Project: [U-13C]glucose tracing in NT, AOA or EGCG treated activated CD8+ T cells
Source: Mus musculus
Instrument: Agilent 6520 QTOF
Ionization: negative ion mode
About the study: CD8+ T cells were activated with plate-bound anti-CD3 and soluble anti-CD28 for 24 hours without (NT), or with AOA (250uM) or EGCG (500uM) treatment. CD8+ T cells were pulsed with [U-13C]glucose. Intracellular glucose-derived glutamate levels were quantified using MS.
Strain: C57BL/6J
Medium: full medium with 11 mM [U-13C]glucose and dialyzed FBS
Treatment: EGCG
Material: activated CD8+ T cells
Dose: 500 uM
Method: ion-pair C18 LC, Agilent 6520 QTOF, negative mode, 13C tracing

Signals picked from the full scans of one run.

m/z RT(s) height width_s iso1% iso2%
248.961 466 2.0e4 6 - -
293.062 466 6.6e3 6 9 -
271.081 467 1.2e4 5 8 -
131.082 467 8.0e3 4 - -
557.303 467 5.8e3 3 31 41
241.091 467 1.4e4 6 - -
231.062 467 5.8e3 6 - -
154.062 471 4.7e4 3 7 1
268.055 472 5.2e3 3 - -
145.098 472 9.6e3 3 12 -
265.043 473 7.2e3 8 - -
213.085 473 4.7e3 3 11 -
333.059 484 5.8e3 3 - -
336.069 484 1.2e4 3 9 4
639.145 485 4.7e3 4 - -
635.133 485 1.2e4 4 56 -
613.151 486 1.1e5 3 52 77
611.145 486 8.0e4 3 41 -
617.163 486 4.3e4 3 56 33
633.125 486 8.6e3 4 - -
637.139 486 9.3e3 4 66 -
425.080 488 3.5e4 2 26 -
427.085 488 2.5e4 2 38 -
429.092 488 1.1e4 2 37 22
248.962 494 9.7e3 19 6 -
445.053 497 8.7e3 6 18 9
450.069 497 7.2e3 6 47 -
550.087 505 1.5e4 8 - -
551.090 507 7.0e3 9 - -
192.929 509 6.6e3 2 - -
102.935 509 5.4e3 2 - -
340.858 510 5.3e3 2 12 59
190.928 510 6.7e3 3 8 -
306.909 511 7.2e3 2 19 47
304.909 511 6.9e3 3 - -
160.976 512 7.5e3 9 7 -
272.959 513 3.1e4 6 31 34
386.939 513 7.3e3 6 - -
262.930 513 5.1e3 6 - -
158.978 513 4.8e4 9 - -
114.989 513 8.0e3 10 - -
226.966 513 5.0e3 11 - -
340.946 514 4.8e3 7 - -
159.980 514 8.4e3 9 - -
955.972 514 8.4e3 12 23 -
162.838 518 6.6e3 13 - -
160.841 519 7.4e3 13 - -
146.938 522 7.5e3 16 7 -
190.928 524 8.5e3 16 - -
304.914 536 1.5e4 7 - -
174.956 536 4.4e4 11 - -
248.961 544 1.2e4 77 7 -
180.973 629 9.1e3 64 6 -
206.972 646 5.2e3 17 - -
